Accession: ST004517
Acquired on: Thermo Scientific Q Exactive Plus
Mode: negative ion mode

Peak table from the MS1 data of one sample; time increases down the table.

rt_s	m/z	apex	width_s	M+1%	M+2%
256	281.0893	1.3e5	4	9	-
256	271.0826	1.0e5	4	10	-
258	302.1626	9.5e4	3	-	-
259	425.2046	1.6e5	4	24	-
261	269.0671	2.3e5	4	13	-
262	569.2469	1.7e5	3	30	-
262	289.1408	8.8e4	5	-	-
262	187.0614	1.7e5	6	8	-
263	293.0782	9.0e4	4	16	-
264	229.1559	7.1e5	6	12	-
264	143.0715	1.3e5	5	-	-
264	599.1858	1.0e5	3	32	-
265	217.0719	1.9e5	4	11	-
265	101.0608	6.4e5	4	5	-
265	253.1197	9.2e4	4	-	-
266	305.1179	2.2e5	4	12	6
266	317.1355	1.9e5	4	13	-
266	510.1764	8.8e4	4	27	-
267	923.3788	6.8e5	4	44	13
267	389.1218	2.6e5	4	16	-
267	470.1431	2.3e5	3	23	-
267	297.0842	9.6e4	3	-	-
268	343.1160	2.0e5	5	17	-
268	365.1355	3.6e5	5	19	-
269	172.0981	6.3e5	5	8	-
269	158.0823	4.3e5	7	-	-
269	259.1301	2.6e5	4	13	-
269	256.0842	2.2e5	4	12	-
269	189.0770	1.3e5	4	-	-
269	441.1880	8.7e4	4	26	-
270	221.0934	4.2e5	4	11	-
270	450.1255	9.2e4	5	26	-
271	349.0133	1.4e5	8	-	-
271	154.0147	1.0e5	4	-	-
272	271.0704	3.0e5	6	9	-
272	249.0884	2.7e5	4	13	-
272	429.1545	2.4e5	3	23	-
272	116.0506	2.0e5	4	-	-
272	431.2301	1.4e5	4	24	-
272	204.0804	1.2e5	4	-	-
272	247.1091	1.0e5	4	-	-
272	357.0210	8.5e4	7	21	-
272	116.9286	3.2e5	146	-	-
272	406.1359	1.7e5	3	-	-
272	99.0452	1.6e5	4	-	-
272	452.1888	1.6e5	12	-	-
272	285.1459	1.6e5	23	14	-
272	117.0558	1.5e5	39	-	-
272	391.2091	1.5e5	24	17	-
272	439.1360	1.2e5	3	-	-
272	385.1408	8.2e4	4	26	-
273	494.1786	3.6e5	4	25	5
273	255.0514	1.5e5	3	13	-
273	330.1674	2.1e5	6	17	-
273	374.1571	1.4e5	3	-	-
273	157.0508	8.5e4	4	-	-
274	236.0568	4.0e5	4	11	-
274	135.0453	1.8e5	5	8	-
274	163.0403	1.4e5	5	13	-
274	409.1984	1.0e5	5	21	-
274	389.1460	1.0e5	4	21	-
276	287.1616	1.2e5	5	14	-
276	295.1280	8.6e4	10	15	-
276	112.9857	5.5e5	21	-	-
276	281.0670	1.3e5	4	14	-
277	383.1464	9.9e4	4	19	-
277	414.1708	9.4e4	3	-	-
277	289.1409	8.4e4	7	-	-
278	271.1304	8.8e4	4	14	-
278	265.0933	1.5e5	3	10	-
280	258.0523	6.5e5	4	12	-
280	321.0480	3.6e5	4	13	-
280	521.1878	2.4e5	3	21	-
281	216.1243	5.6e5	3	12	-
281	279.0989	1.2e5	4	17	-
282	158.0824	4.2e5	5	8	-
282	291.0990	2.8e5	3	16	-
282	183.0301	1.8e5	4	8	-
282	324.0233	1.7e5	3	12	9
282	241.0292	1.6e5	4	-	-
282	345.1196	1.2e5	4	20	7
283	259.1303	3.3e5	3	10	-
283	468.1277	9.7e4	4	22	-
284	187.0615	1.4e5	8	8	-
285	520.2517	2.4e5	6	24	5
285	186.0233	2.1e5	4	8	-
285	439.1725	1.7e5	4	20	-
285	190.0546	9.4e5	4	8	4
285	293.1148	1.1e5	4	18	-
286	494.1995	3.5e5	3	24	5
286	222.0775	2.9e5	3	12	-
286	209.0683	1.3e5	3	-	-
287	188.0356	5.3e5	3	10	-
287	144.0456	2.5e5	4	-	-
287	423.1786	1.1e5	6	18	-
288	335.1253	2.0e5	4	17	-
289	365.1356	4.5e5	4	19	2
289	229.1559	2.7e5	4	10	-
290	285.1095	1.6e5	4	13	6
291	220.0367	9.0e4	3	-	-
292	138.0198	4.3e5	4	6	-
292	94.0299	3.4e5	4	4	-
292	241.0722	1.4e5	4	11	-
293	377.1219	1.7e5	3	12	-
293	189.0771	1.1e5	4	-	-
294	112.9857	5.9e5	14	-	-
294	176.0355	9.5e4	4	-	-
294	329.2085	1.3e5	4	19	-
294	476.2616	1.1e5	12	25	-
295	209.0934	2.9e5	3	9	-
295	262.1411	9.1e4	5	-	-
295	375.1312	8.3e4	4	16	-
296	223.1091	9.1e4	30	-	-
296	494.1782	3.0e5	3	25	5
296	216.0879	2.0e5	4	11	-
296	454.2046	1.7e5	9	-	-
296	287.1615	9.0e4	9	18	-
297	248.0600	1.2e5	3	-	-
298	325.0072	9.3e5	3	9	7
298	280.0828	1.5e5	4	14	-
298	358.1621	1.4e5	3	16	-
298	317.1355	9.4e4	3	14	-
299	303.0625	2.7e5	4	17	-
299	197.0433	1.4e5	6	9	-
299	194.0460	4.0e5	4	-	-
299	374.1570	8.2e4	3	-	-
300	384.2143	1.4e5	4	17	-
301	274.0474	8.8e4	3	14	-
301	521.1880	9.0e5	3	24	5
301	145.0508	4.5e5	8	-	-
301	584.1838	1.8e5	3	26	-
302	216.1244	6.1e5	4	11	-
303	313.0504	4.7e5	4	12	4
303	450.2097	3.3e5	3	20	-
303	309.1195	9.0e4	5	13	-
305	161.0822	1.6e5	4	7	-
305	164.1083	1.1e5	3	-	-
306	145.0508	5.2e5	2	6	-
306	239.1042	2.0e5	4	12	-
306	335.0751	1.2e5	4	12	-
306	535.1678	1.1e5	3	24	-
306	255.0515	8.6e4	4	-	-
306	138.0562	9.4e5	4	7	-
306	182.0462	2.4e5	4	8	-
307	198.0775	1.5e5	4	8	-
307	154.0876	1.0e5	4	-	-
308	320.1467	6.4e5	4	12	-
308	263.1405	1.4e5	4	12	-
308	137.0246	1.4e5	4	10	-
308	196.0618	1.2e5	4	8	-
308	534.1701	9.3e4	3	37	-
309	105.0194	1.3e5	4	-	-
310	403.1726	1.0e5	10	-	-
310	293.1146	1.7e5	4	15	-
310	273.1825	1.4e5	3	16	-
310	330.1675	8.8e4	3	13	-
311	293.1011	2.3e5	3	8	-
312	158.0825	1.3e5	5	-	-
312	387.1776	1.3e5	10	16	-
313	433.1143	3.2e5	4	21	-
314	460.2305	3.6e5	18	23	4
314	345.2035	2.0e5	5	17	-
315	309.1197	1.6e5	3	9	-
315	246.1351	1.7e5	3	12	-
316	290.0709	1.5e5	3	13	-
316	170.0825	1.3e5	3	-	-
316	221.0494	1.2e5	3	-	-
317	245.0935	4.9e5	6	14	-
317	549.2421	1.5e5	3	22	-
317	350.1572	8.9e4	3	-	-
318	243.1717	4.2e5	3	13	-
318	259.0728	3.5e5	3	14	-
318	365.1357	1.7e5	4	20	-
319	284.1619	1.3e5	10	14	-
320	307.0861	1.1e5	5	-	-
321	478.2046	4.9e5	3	24	4
321	419.1675	8.8e4	3	16	-
321	206.0461	5.7e5	3	12	-
321	269.0419	1.0e5	3	13	-
321	267.0989	1.0e5	3	14	-
322	260.1044	9.3e4	4	-	-
322	165.0195	5.3e5	7	-	-
323	455.2039	5.7e5	4	23	5
324	181.0622	1.0e5	4	-	-
324	618.3360	1.2e5	14	35	7
326	190.0513	3.1e5	4	10	-
326	273.0886	1.4e5	3	19	-
326	293.1511	1.3e5	3	16	-
326	215.0830	4.9e5	4	13	-
327	181.0510	1.1e5	4	9	-
327	286.1777	9.9e4	3	14	-
328	220.0619	1.5e5	4	14	-
328	201.0772	1.4e5	4	12	-
328	608.2218	9.1e4	3	30	-
329	532.2155	1.0e5	3	29	-
330	356.1831	2.6e5	11	18	-
330	241.1197	1.7e5	3	10	-
330	197.0433	1.5e5	6	8	-
330	101.0608	1.1e5	6	-	-
330	112.9857	6.0e5	35	-	-
330	287.1979	1.9e5	4	12	-
331	468.2203	1.9e5	9	19	6
331	181.0145	9.3e4	3	-	-
333	275.1041	3.1e5	4	15	-
333	224.0568	1.5e5	4	12	-
333	353.1456	1.1e5	6	17	-
333	344.1830	9.0e4	4	-	-
334	259.0727	3.8e5	4	13	-
334	455.1199	1.0e5	4	30	-
335	258.0445	1.2e5	4	-	-
335	358.1622	1.9e5	3	-	-
335	619.2835	8.9e4	13	33	-
336	159.0664	7.9e5	5	7	-
336	243.1716	5.4e5	4	13	-
336	481.2824	1.0e5	3	31	-
337	331.1311	4.8e5	4	14	3
337	429.2495	1.9e5	3	25	-
337	267.1292	2.5e5	4	-	-
338	227.0499	1.8e5	4	10	-
338	342.0986	1.0e5	3	25	-
339	112.9856	6.3e5	7	-	-
339	236.0931	2.2e5	4	11	-
339	203.0928	1.7e5	4	10	-
339	351.1564	1.7e5	3	19	-
339	179.1192	1.3e5	3	-	-
339	330.2037	1.0e5	4	14	-
339	94.0298	1.0e5	3	-	-
340	391.2089	2.0e5	3	21	-
340	359.2191	3.2e5	5	22	-
341	211.0251	1.8e5	3	9	-
341	389.1934	1.0e5	4	18	-
341	249.9972	1.0e5	4	-	-
341	233.0070	1.9e5	4	10	-
341	364.1729	1.8e5	3	-	-
341	241.0874	1.4e5	16	18	-
342	395.1251	9.8e4	4	29	-
342	374.1249	8.3e4	3	26	-
342	391.1375	2.9e5	3	17	-
342	531.2311	1.4e5	3	27	-
343	89.0245	7.5e5	34	-	-
343	459.2040	1.9e5	3	20	12
343	297.0859	1.8e5	4	16	-
343	353.1455	1.5e5	3	-	-
343	506.2359	1.2e5	3	25	-
343	116.0506	8.5e4	4	-	-
343	300.0992	1.9e5	4	17	-
344	96.9601	9.0e4	224	-	-
344	259.1667	3.5e5	4	14	-
344	460.1940	1.2e5	3	20	-
345	375.2140	2.7e5	8	18	3
345	275.1441	1.3e5	3	13	-
346	112.9857	5.9e5	6	-	-
347	208.0619	2.5e5	3	11	-
347	437.1457	9.2e4	3	21	-
348	220.0619	3.5e5	3	12	-
348	356.1257	1.7e5	3	22	-
348	183.0930	1.1e5	3	12	-
349	230.1401	9.1e4	2	13	-
349	94.0299	8.7e4	4	-	-
349	344.1831	1.6e5	3	16	-
350	264.0916	1.1e5	3	10	-
351	363.1203	1.6e5	3	20	-
351	401.2563	4.8e5	3	25	-
351	304.1043	1.1e5	4	17	-
352	227.1293	1.1e5	4	12	-
353	340.1882	9.3e4	5	19	-
353	216.0305	9.1e4	11	14	-
354	172.0982	5.1e5	6	8	-
354	349.1410	9.4e4	3	19	-
355	307.0862	6.2e5	4	13	5
355	506.2362	1.7e5	3	25	-
356	421.1370	7.9e5	3	18	3
356	438.1270	2.8e5	3	19	-
356	375.1314	1.9e5	3	15	-
356	255.0880	1.6e5	21	-	-
356	198.0775	1.3e5	7	-	-
357	204.0702	6.1e5	4	8	5
358	405.2067	1.9e5	3	20	-
358	397.1719	1.2e5	6	17	-
358	391.2089	2.5e5	3	18	-
359	364.1729	1.3e5	4	13	-
359	107.0503	1.8e5	4	9	-
359	151.0402	1.4e5	4	10	-
360	112.9857	6.3e5	5	-	-
360	328.1881	3.1e5	3	18	6
360	220.0618	2.5e5	3	15	-
360	389.0815	2.2e5	3	17	-
360	232.0596	1.8e5	7	24	-
360	333.1348	1.2e5	3	20	-
361	348.1667	5.8e5	3	16	6
361	331.1767	2.0e5	4	18	-
361	271.2031	8.8e4	3	-	-
361	175.0978	3.4e5	4	9	-
361	341.1147	1.2e5	3	20	-
361	511.2261	1.1e5	3	-	-
361	397.2233	9.2e4	3	21	-
361	347.1252	8.6e4	17	30	-
362	243.0812	5.2e5	3	11	4
362	243.1717	3.4e5	3	13	-
362	361.1985	1.6e5	3	17	-
362	315.1930	1.5e5	7	16	-
363	389.1933	7.3e5	3	18	2
363	112.9857	6.4e5	10	-	-
364	131.0659	8.8e4	5	-	-
364	287.1040	6.9e5	3	18	1
364	240.0518	8.5e4	3	10	-
364	359.2191	1.8e5	4	18	-
364	299.1251	1.8e5	3	12	-
365	285.1459	2.9e5	3	15	-
365	348.1414	1.1e5	3	-	-
366	89.0245	7.0e5	18	-	-
366	405.2066	2.7e5	3	18	-
366	397.1720	1.2e5	3	-	-
367	337.1409	1.0e5	5	16	-
368	223.0615	8.9e5	3	10	2
368	85.0659	2.5e5	8	7	-
368	199.0590	2.3e5	8	10	-
368	209.0458	9.8e4	4	11	-
368	216.0491	9.2e4	8	-	-
368	275.9940	8.2e4	8	-	-
369	461.1852	9.7e4	3	32	-
369	230.9964	8.2e4	8	-	-
369	607.2837	2.3e5	3	28	-
369	619.2836	1.5e5	8	38	7
370	217.1083	1.7e5	3	10	-
370	203.0928	1.2e5	3	-	-
370	329.0672	1.1e5	3	18	-
371	163.0403	4.8e5	12	-	-
371	473.2245	1.0e5	3	24	-
372	401.2562	4.2e5	3	23	-
372	158.0825	1.5e5	5	7	-
372	309.1249	1.1e5	25	-	-
372	404.1147	9.8e4	3	26	-
373	277.1561	1.3e5	3	17	-
373	441.0131	7.9e5	3	13	91
373	112.9857	6.8e5	5	-	-
373	163.0403	4.8e5	7	10	-
373	461.9972	3.4e5	4	14	12
373	445.0069	2.2e5	3	15	11
373	432.9813	1.1e5	4	18	54
373	430.9843	8.9e4	4	12	-
374	227.1292	1.9e5	4	14	-
374	299.1502	1.2e5	3	17	-
374	221.0458	5.6e5	4	13	-
374	273.0885	5.3e5	4	16	-
374	315.1929	1.7e5	4	22	-
374	386.1935	1.6e5	3	16	-
375	303.0876	1.7e5	3	14	-
375	287.1039	1.5e5	3	-	-
375	435.1661	8.8e4	3	39	-
376	366.0832	2.7e5	3	17	-
376	349.0932	1.2e5	3	25	-
376	239.0564	4.4e5	4	12	-
377	172.0981	7.5e5	4	8	-
377	206.0825	8.8e4	4	-	-
377	356.1257	8.3e4	3	30	-
379	230.1037	5.6e5	3	11	-
379	441.1983	1.2e5	7	17	-
379	299.1252	2.7e5	3	9	-
379	403.2719	1.8e5	3	27	-
380	321.1460	4.8e5	4	16	2
380	215.0929	1.2e5	3	12	-
380	415.1368	1.0e5	3	16	-
380	448.2304	6.6e5	4	38	7
380	377.1358	2.9e5	4	21	-
382	294.1351	1.2e5	3	18	-
382	352.1308	8.3e4	3	-	-
382	519.2676	1.3e5	3	23	-
382	283.0827	1.2e5	3	13	-
384	190.0513	7.9e5	4	10	-
384	182.0825	7.1e5	4	9	-
385	520.2518	3.6e5	3	26	7
385	230.1401	1.5e5	7	10	-
385	503.2328	1.7e5	3	29	-
385	195.0778	1.6e5	3	11	-
385	417.1883	8.4e4	8	20	-
386	187.0074	6.9e5	4	8	4
386	478.2200	2.2e5	15	27	6
386	208.0619	2.4e5	4	10	-
386	319.1304	2.1e5	6	16	-
387	619.2839	1.2e5	5	-	-
387	449.2775	8.8e5	3	25	4
387	403.2720	2.6e5	3	23	-
387	257.1664	2.0e5	3	18	-
387	466.2677	9.8e4	3	-	-
387	444.2245	9.8e4	3	28	-
387	301.1773	9.1e4	3	15	-
388	427.2341	2.9e5	3	24	5
389	389.0818	3.6e5	3	18	4
389	517.2506	1.8e5	3	24	-
391	116.9286	2.9e5	28	-	-
391	212.0931	1.1e5	3	-	-
391	89.0245	6.8e5	21	-	-
391	230.1037	4.5e5	3	11	-
392	112.9857	6.9e5	19	-	-
392	201.1136	1.3e5	4	10	-
392	239.0929	4.7e5	3	13	-
393	165.0559	1.0e5	7	-	-
394	179.0353	1.4e5	4	10	-
394	115.0765	3.7e5	4	5	-
